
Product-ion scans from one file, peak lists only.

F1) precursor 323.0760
strong (>30%): 149.0221 153.0164 199.0738 227.0694
medium (5-30%): 255.0651
weak (<5%): 121.0258 209.0587 273.0760
